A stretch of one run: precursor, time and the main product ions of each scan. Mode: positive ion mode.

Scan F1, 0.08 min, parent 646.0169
 Peak m/z intensity
 646.0150      0.12
 644.0162      1.00
 643.9398      0.05
 640.7865      0.05
 512.9334      0.05
 495.8777      0.06
 481.2180      0.06
 470.9602      0.06
 422.9377      0.05
 391.8510      0.06
 379.7966      0.05
 377.9244      0.07
 314.9707      0.05
 249.9900      0.06
 176.0332      0.05

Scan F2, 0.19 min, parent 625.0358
 Peak m/z intensity
 623.0323      0.32
 622.0289      1.00
 559.0189      0.01
 558.0150      0.05
 541.0085      0.03
 540.0067      0.14
 478.9895      0.01
 477.9890      0.06
 475.9956      0.04
 455.9865      0.03
 415.9713      0.02
 413.9782      0.03
 393.9705      0.03
 351.9579      0.01
 331.9546      0.02
 289.9422      0.01
 269.9393      0.01

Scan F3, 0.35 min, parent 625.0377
 Peak m/z intensity
 623.0327      0.35
 622.0285      1.00
 559.0204      0.01
 558.0167      0.04
 541.0081      0.03
 540.0056      0.14
 478.9873      0.01
 477.9894      0.06
 476.9934      0.01
 475.9943      0.03
 455.9865      0.03
 415.9737      0.02
 413.9760      0.02
 395.9691      0.01
 393.9702      0.04
 351.9603      0.01
 331.9543      0.02
 291.9396      0.01
 290.9253      0.01
 289.9440      0.01

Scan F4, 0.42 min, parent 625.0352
 Peak m/z intensity
 623.0316      0.33
 622.0287      1.00
 559.0205      0.01
 558.0154      0.05
 541.0089      0.04
 540.0067      0.14
 477.9900      0.05
 475.9946      0.03
 455.9884      0.03
 415.9707      0.02
 413.9802      0.02
 393.9691      0.03
 351.9613      0.02
 331.9543      0.03
 289.9420      0.01

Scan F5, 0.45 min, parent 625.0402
 Peak m/z intensity
 623.0331      0.37
 622.0295      1.00
 559.0178      0.02
 558.0183      0.05
 541.0100      0.05
 540.0072      0.15
 478.9903      0.01
 477.9908      0.07
 475.9932      0.04
 455.9902      0.04
 415.9727      0.03
 413.9775      0.02
 393.9707      0.04
 353.9540      0.01
 351.9603      0.01
 331.9539      0.02
 290.9268      0.01
 289.9424      0.01

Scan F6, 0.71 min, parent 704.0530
 Peak m/z intensity
 645.0195      0.22
 644.0115      1.00
 640.9918      0.08
 607.1698      0.05
 602.0296      0.12
 504.0523      0.05
 477.0340      0.08
 475.2087      0.05
 421.0103      0.06
 392.8848      0.05
 376.0326      0.05
 132.9899      0.06

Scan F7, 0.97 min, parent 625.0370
 Peak m/z intensity
 623.0321      0.36
 622.0287      1.00
 559.0217      0.01
 558.0159      0.05
 541.0070      0.04
 540.0059      0.15
 478.9926      0.01
 477.9902      0.05
 475.9931      0.03
 455.9875      0.03
 415.9731      0.03
 413.9763      0.03
 393.9714      0.03
 351.9600      0.02
 331.9546      0.02
 287.9465      0.01
 245.9398      0.01

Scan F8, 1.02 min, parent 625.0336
 Peak m/z intensity
 623.0314      0.33
 622.0280      1.00
 559.0174      0.01
 558.0179      0.04
 541.0085      0.03
 540.0067      0.14
 478.9883      0.02
 477.9877      0.06
 475.9937      0.04
 455.9885      0.03
 415.9697      0.02
 413.9742      0.02
 393.9718      0.04
 351.9611      0.02
 331.9532      0.02
 289.9416      0.01

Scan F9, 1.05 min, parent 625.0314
 Peak m/z intensity
 623.0327      0.31
 622.0287      1.00
 559.0200      0.01
 558.0189      0.04
 541.0106      0.05
 540.0063      0.14
 478.9922      0.01
 477.9872      0.06
 475.9945      0.04
 455.9904      0.03
 415.9722      0.03
 413.9774      0.02
 393.9712      0.04
 351.9618      0.01
 331.9521      0.02
 289.9462      0.01
 287.9464      0.01
 269.9391      0.01

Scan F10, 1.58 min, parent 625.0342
 Peak m/z intensity
 623.0322      0.36
 622.0282      1.00
 559.0197      0.01
 558.0156      0.05
 541.0087      0.04
 540.0056      0.15
 478.9932      0.01
 477.9875      0.07
 475.9938      0.04
 455.9891      0.03
 415.9710      0.02
 413.9767      0.03
 393.9708      0.04
 353.9550      0.01
 351.9609      0.01
 331.9530      0.03
 289.9436      0.02
 269.9363      0.01
 245.9382      0.01

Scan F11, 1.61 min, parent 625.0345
 Peak m/z intensity
 623.0324      0.32
 622.0292      1.00
 559.0201      0.01
 558.0177      0.04
 541.0103      0.03
 540.0068      0.15
 478.9928      0.02
 477.9887      0.05
 475.9942      0.03
 455.9866      0.03
 415.9726      0.02
 413.9764      0.03
 393.9703      0.04
 351.9614      0.01
 331.9539      0.02
 329.9556      0.01
 289.9445      0.01
 287.9474      0.01

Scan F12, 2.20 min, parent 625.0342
 Peak m/z intensity
 623.0317      0.31
 622.0282      1.00
 559.0138      0.01
 558.0129      0.04
 541.0084      0.04
 540.0063      0.14
 477.9901      0.05
 475.9942      0.03
 457.9846      0.01
 455.9874      0.03
 415.9726      0.02
 413.9774      0.02
 393.9711      0.04
 351.9610      0.01
 331.9571      0.02
 289.9417      0.01

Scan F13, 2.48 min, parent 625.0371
 Peak m/z intensity
 623.0316      0.32
 622.0287      1.00
 559.0202      0.02
 558.0178      0.04
 541.0070      0.04
 540.0065      0.14
 477.9901      0.06
 476.9962      0.01
 475.9932      0.03
 456.9856      0.01
 455.9853      0.03
 415.9722      0.03
 413.9762      0.02
 393.9739      0.03
 351.9600      0.02
 331.9523      0.03

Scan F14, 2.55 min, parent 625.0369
 Peak m/z intensity
 623.0314      0.35
 622.0287      1.00
 559.0222      0.02
 558.0200      0.05
 541.0082      0.05
 540.0070      0.15
 478.9906      0.01
 477.9893      0.06
 475.9935      0.04
 457.9821      0.02
 455.9882      0.04
 415.9742      0.02
 413.9774      0.02
 393.9695      0.04
 353.9529      0.01
 351.9576      0.02
 331.9525      0.03
 290.9291      0.01
 289.9458      0.02
 287.9466      0.01
 269.9344      0.01

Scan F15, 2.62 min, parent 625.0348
 Peak m/z intensity
 623.0320      0.32
 622.0287      1.00
 559.0183      0.01
 558.0145      0.04
 541.0083      0.03
 540.0056      0.15
 478.9909      0.01
 477.9884      0.06
 475.9942      0.03
 457.9846      0.01
 455.9877      0.02
 415.9718      0.02
 413.9762      0.02
 393.9710      0.05
 351.9582      0.01
 331.9521      0.02
 290.9268      0.01
 289.9419      0.02
 287.9467      0.01

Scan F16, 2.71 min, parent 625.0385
 Peak m/z intensity
 623.0313      0.39
 622.0293      1.00
 559.0185      0.01
 558.0135      0.05
 541.0082      0.04
 540.0069      0.14
 477.9892      0.05
 475.9925      0.04
 455.9883      0.03
 415.9727      0.02
 413.9763      0.03
 393.9702      0.04
 351.9618      0.02
 333.9467      0.01
 331.9548      0.02
 291.9417      0.01
 289.9426      0.01
 287.9469      0.01
 269.9349      0.01

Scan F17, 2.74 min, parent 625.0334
 Peak m/z intensity
 623.0321      0.36
 622.0286      1.00
 559.0224      0.01
 558.0167      0.04
 541.0104      0.03
 540.0052      0.14
 477.9905      0.06
 475.9942      0.04
 457.9812      0.01
 455.9846      0.03
 415.9724      0.02
 413.9752      0.02
 393.9706      0.03
 373.9644      0.01
 351.9612      0.01
 331.9523      0.02
 289.9462      0.02

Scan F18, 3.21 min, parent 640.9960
 Peak m/z intensity
 623.5751      0.31
 603.0124      0.35
 602.0261      1.00
 570.8759      0.25
 538.0086      0.26
 462.0154      0.31
 456.9162      0.28
 450.9147      0.26
 448.6834      0.40
 394.3637      0.25
 350.8342      0.25
 313.1113      0.27
 301.9098      0.26
 276.9970      0.32
 196.7874      0.51

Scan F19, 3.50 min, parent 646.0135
 Peak m/z intensity
 646.0125      0.08
 644.0068      1.00
 622.0198      0.08
 594.7274      0.05
 576.2401      0.05
 566.8176      0.10
 544.1275      0.06
 486.9414      0.05
 480.9542      0.06
 472.7313      0.05
 471.8566      0.05
 440.9620      0.07
 436.9232      0.05
 430.8943      0.05
 378.8618      0.05
 352.9500      0.06
 339.0688      0.05
 335.9535      0.05
 319.9797      0.05
 299.0102      0.05
 296.9018      0.11
 288.9463      0.06
 284.9269      0.05
 252.9436      0.06
 232.0981      0.07
 197.0471      0.09
 195.0974      0.07
 135.0008      0.05

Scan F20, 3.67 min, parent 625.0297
 Peak m/z intensity
 623.0319      0.34
 622.0296      1.00
 559.0179      0.01
 558.0167      0.04
 541.0101      0.04
 540.0060      0.13
 478.9924      0.01
 477.9883      0.05
 475.9945      0.03
 457.9836      0.01
 455.9887      0.03
 415.9725      0.02
 413.9745      0.02
 393.9716      0.04
 351.9615      0.02
 331.9528      0.01
 289.9427      0.01
 269.9416      0.01

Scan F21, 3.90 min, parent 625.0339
 Peak m/z intensity
 623.0306      0.34
 622.0275      1.00
 559.0198      0.02
 558.0159      0.05
 541.0089      0.03
 540.0059      0.14
 477.9872      0.05
 475.9935      0.04
 457.9850      0.01
 455.9858      0.03
 415.9726      0.03
 413.9792      0.02
 393.9716      0.04
 331.9535      0.02
 289.9435      0.01
 287.9483      0.01
 269.9361      0.01

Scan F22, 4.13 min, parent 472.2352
 Peak m/z intensity
 385.8041      0.02
 360.8794      0.01
 360.0618      0.02
 356.8633      0.01
 342.0581      0.01
 341.2328      0.01
 278.9402      0.01
 263.0742      0.01
 247.0473      0.02
 246.9943      0.02
 207.1512      0.02
 189.8817      0.01
 185.1123      0.02
 184.1037      0.14
 183.1029      1.00
 182.0950      0.10
 167.0786      0.02
 159.0472      0.02
 158.0115      0.02

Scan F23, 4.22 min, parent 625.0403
 Peak m/z intensity
 623.0327      0.37
 622.0295      1.00
 558.0167      0.05
 541.0075      0.04
 540.0073      0.14
 478.9922      0.02
 477.9889      0.06
 475.9932      0.03
 457.9827      0.01
 455.9858      0.03
 415.9724      0.02
 413.9765      0.03
 393.9711      0.04
 351.9583      0.01
 331.9532      0.03
 289.9411      0.02

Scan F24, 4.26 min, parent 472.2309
 Peak m/z intensity
 419.0419      0.03
 417.8146      0.03
 362.8699      0.04
 357.0838      0.04
 339.2246      0.03
 334.9880      0.03
 329.9609      0.04
 324.9169      0.03
 323.9717      0.03
 320.9736      0.03
 302.9273      0.03
 300.0018      0.04
 285.0959      0.04
 283.0247      0.04
 265.0462      0.03
 254.9211      0.03
 246.9716      0.03
 240.0819      0.03
 186.9766      0.03
 184.1076      0.16
 183.1004      1.00
 182.0960      0.26
 181.0334      0.03
 163.0332      0.04
 159.0644      0.03
 152.0217      0.03

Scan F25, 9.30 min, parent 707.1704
 Peak m/z intensity
 707.1705      1.00
 622.0121      0.08
 502.0767      0.03
 484.8518      0.04
 433.0851      0.04
 431.0788      0.09
 429.0855      0.07
 358.0686      0.07
 357.0652      0.09
 356.0712      0.07
 355.0606      0.11
 343.0064      0.04
 342.0164      0.04
 303.0508      0.04
 301.0597      0.10
 300.0746      0.06
 299.0579      0.05
 287.0109      0.09
 285.0114      0.04
 282.0486      0.05
 281.0508      0.04
 249.0029      0.04
 225.0616      0.07
 184.0716      0.17
 173.0254      0.03
 167.0597      0.03
 164.9648      0.04
 147.0687      0.03

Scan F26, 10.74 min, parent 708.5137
 Peak m/z intensity
 666.4675      0.03
 665.4475      0.05
 664.4528      0.38
 663.4533      0.55
 610.3989      0.03
 609.4033      0.03
 608.3965      0.47
 607.3904      0.86
 607.3203      0.03
 553.3380      0.06
 552.3315      0.25
 551.5170      0.02
 551.4093      0.03
 551.3284      0.93
 497.2790      0.06
 496.2671      0.32
 495.4544      0.02
 495.2637      1.00
 440.2107      0.05
 439.2029      0.19
 427.1865      0.03
 345.2248      0.03
 327.0864      0.03
 315.1948      0.03
 282.9406      0.03
 255.9560      0.03
 218.0911      0.03
 196.8619      0.03

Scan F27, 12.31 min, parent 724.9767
 Peak m/z intensity
 724.9776      0.04
 713.9523      0.05
 712.9537      0.04
 711.9531      0.15
 706.6806      0.01
 704.9670      0.05
 703.9617      0.33
 702.9684      0.14
 701.9614      1.00
 685.9484      0.05
 684.9471      0.02
 683.9478      0.18
 681.9595      0.11
 663.9494      0.06
 661.9501      0.03
 643.9480      0.02
 639.9418      0.02
 637.9438      0.05
 622.0233      0.02
 617.9533      0.01
 602.0232      0.07
 583.0201      0.01
 582.0149      0.09
 562.0146      0.03
 560.9931      0.03
 540.9861      0.01
 522.8956      0.01
 303.1251      0.01

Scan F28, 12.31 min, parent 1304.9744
 Peak m/z intensity
1304.9766      0.16
 713.9479      0.04
 712.9576      0.03
 711.9584      0.09
 704.9647      0.04
 703.9601      0.36
 702.9617      0.15
 702.0785      0.01
 701.9604      1.00
 685.9525      0.06
 684.9553      0.03
 683.9526      0.17
 681.9537      0.02
 622.0316      0.01

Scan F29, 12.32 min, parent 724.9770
 Peak m/z intensity
 724.9758      0.05
 713.9536      0.08
 711.9538      0.18
 704.9637      0.05
 703.9584      0.46
 702.9625      0.16
 701.9617      1.00
 685.9516      0.06
 684.9550      0.02
 683.9518      0.27
 682.9749      0.02
 681.9567      0.13
 665.9521      0.02
 663.9416      0.07
 645.9285      0.02
 639.9406      0.02
 637.9525      0.05
 622.0451      0.02
 622.0162      0.02
 603.0498      0.02
 602.0220      0.13
 599.9274      0.02
 583.0230      0.02
 582.0177      0.14
 562.0106      0.03
 561.0374      0.02
 560.9937      0.02
 540.9916      0.02

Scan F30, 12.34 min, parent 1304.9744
 Peak m/z intensity
1304.9684      0.19
 713.9517      0.03
 711.9592      0.13
 705.9733      0.02
 704.9581      0.06
 703.9577      0.40
 702.9648      0.17
 701.9620      1.00
 686.9516      0.01
 685.9458      0.07
 684.9537      0.04
 683.9487      0.18
 681.9531      0.02
 637.9468      0.01
 622.0344      0.01
 602.0202      0.02
 278.9018      0.01

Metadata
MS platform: impact
Method: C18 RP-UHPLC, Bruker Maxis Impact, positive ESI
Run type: blank
Data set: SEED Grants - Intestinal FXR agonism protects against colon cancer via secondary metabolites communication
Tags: SEED Grants, Mouse, GNPS, Metabolomics
MassIVE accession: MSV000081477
